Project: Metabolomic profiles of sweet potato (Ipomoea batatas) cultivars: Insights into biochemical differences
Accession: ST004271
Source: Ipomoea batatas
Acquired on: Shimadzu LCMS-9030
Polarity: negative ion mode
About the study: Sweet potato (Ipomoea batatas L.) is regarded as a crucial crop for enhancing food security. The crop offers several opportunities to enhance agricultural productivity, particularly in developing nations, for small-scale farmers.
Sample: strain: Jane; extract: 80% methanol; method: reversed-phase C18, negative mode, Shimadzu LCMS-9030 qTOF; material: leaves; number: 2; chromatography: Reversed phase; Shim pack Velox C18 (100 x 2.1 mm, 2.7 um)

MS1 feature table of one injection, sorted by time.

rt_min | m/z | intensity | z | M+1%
3.69 | 727.247 | 1.1e3 | - | -
3.69 | 721.205 | 9.6e2 | - | -
3.70 | 955.218 | 3.4e3 | 1 | 56
3.70 | 818.174 | 2.1e3 | 1 | 49
3.70 | 533.230 | 1.3e3 | - | -
3.70 | 547.110 | 1.2e3 | - | -
3.70 | 552.181 | 1.1e3 | - | -
3.70 | 779.206 | 1.0e3 | - | -
3.70 | 239.092 | 9.0e2 | - | -
3.70 | 883.196 | 8.8e2 | - | -
3.70 | 782.183 | 2.1e3 | - | -
3.70 | 407.110 | 1.1e3 | - | -
3.70 | 899.226 | 2.0e3 | 1 | 52
3.70 | 517.150 | 1.6e3 | - | -
3.70 | 620.135 | 1.5e3 | - | -
3.70 | 534.269 | 1.1e3 | - | -
3.70 | 370.086 | 1.0e3 | - | -
3.70 | 695.284 | 9.2e2 | - | -
3.71 | 695.315 | 2.7e3 | - | -
3.71 | 435.098 | 2.1e3 | - | -
3.71 | 601.175 | 1.9e3 | - | -
3.71 | 563.178 | 1.7e3 | 1 | 58
3.71 | 696.296 | 1.4e3 | - | -
3.71 | 495.173 | 1.3e3 | - | -
3.71 | 793.137 | 1.1e3 | - | -
3.71 | 524.627 | 1.1e3 | - | -
3.71 | 387.124 | 9.2e2 | - | -
3.71 | 843.176 | 2.1e3 | 1 | 45
3.71 | 525.135 | 1.4e3 | - | -
3.71 | 953.201 | 1.2e3 | - | -
3.71 | 509.089 | 2.2e3 | - | -
3.71 | 281.140 | 1.8e3 | - | -
3.71 | 247.082 | 1.7e3 | - | -
3.71 | 471.075 | 1.2e3 | - | -
3.71 | 889.194 | 1.2e3 | - | -
3.71 | 949.234 | 1.0e3 | 1 | 85
3.71 | 781.683 | 1.0e3 | - | -
3.71 | 587.215 | 1.0e3 | - | -
3.71 | 601.122 | 9.7e2 | - | -
3.71 | 710.151 | 9.6e2 | - | -
3.72 | 360.081 | 2.0e3 | - | -
3.72 | 696.337 | 1.3e3 | - | -
3.72 | 463.124 | 1.2e3 | - | -
3.72 | 583.204 | 1.1e3 | - | -
3.72 | 625.142 | 3.0e3 | 1 | 33
3.72 | 375.131 | 2.5e3 | 1 | 26
3.72 | 629.080 | 2.1e3 | - | -
3.72 | 523.118 | 1.9e3 | - | -
3.72 | 386.118 | 1.3e3 | - | -
3.72 | 421.167 | 1.0e3 | - | -
3.72 | 863.706 | 1.0e3 | - | -
3.72 | 690.152 | 1.0e3 | - | -
3.72 | 373.096 | 8.9e2 | - | -
3.72 | 421.137 | 2.5e3 | - | -
3.72 | 245.093 | 2.0e3 | - | -
3.72 | 821.351 | 2.0e3 | - | -
3.72 | 695.299 | 1.8e3 | - | -
3.72 | 873.101 | 1.3e3 | 1 | 77
3.72 | 667.149 | 1.2e3 | - | -
3.72 | 522.134 | 1.1e3 | - | -
3.72 | 585.184 | 1.0e3 | - | -
3.72 | 480.152 | 9.3e2 | - | -
3.73 | 901.241 | 1.7e3 | - | -
3.73 | 695.338 | 1.7e3 | - | -
3.73 | 634.125 | 1.7e3 | - | -
3.73 | 261.135 | 1.6e3 | - | -
3.73 | 294.098 | 1.4e3 | - | -
3.73 | 709.145 | 1.4e3 | - | -
3.73 | 699.171 | 1.2e3 | - | -
3.73 | 491.120 | 1.2e3 | - | -
3.73 | 524.130 | 3.3e3 | - | -
3.73 | 863.203 | 1.3e3 | 1 | 49
3.73 | 535.116 | 1.2e3 | - | -
3.73 | 477.105 | 1.1e3 | - | -
3.73 | 659.127 | 9.0e2 | - | -
3.73 | 413.109 | 8.9e2 | - | -
3.74 | 575.141 | 3.1e3 | 1 | 42
3.74 | 587.105 | 1.8e3 | 1 | 44
3.74 | 605.644 | 1.8e3 | - | -
3.74 | 530.126 | 1.3e3 | - | -
3.74 | 529.101 | 1.2e3 | - | -
3.74 | 635.127 | 1.1e3 | - | -
3.74 | 217.108 | 1.1e3 | - | -
3.74 | 425.146 | 1.0e3 | - | -
3.74 | 439.127 | 2.5e3 | 1 | 23
3.74 | 563.142 | 2.4e3 | - | -
3.74 | 772.177 | 1.6e3 | 2 | 66
3.74 | 874.197 | 1.3e3 | - | -
3.74 | 305.106 | 1.2e3 | - | -
3.74 | 557.114 | 1.2e3 | - | -
3.74 | 479.251 | 1.1e3 | - | -
3.74 | 727.188 | 1.1e3 | - | -
3.74 | 475.146 | 1.0e3 | - | -
3.74 | 899.176 | 9.6e2 | - | -
3.74 | 345.100 | 9.3e2 | - | -
3.74 | 647.161 | 9.3e2 | - | -
3.74 | 526.111 | 2.8e3 | 2 | 67
3.74 | 515.252 | 2.2e3 | - | -
3.74 | 297.098 | 2.0e3 | - | -
3.74 | 441.141 | 1.8e3 | 1 | 22
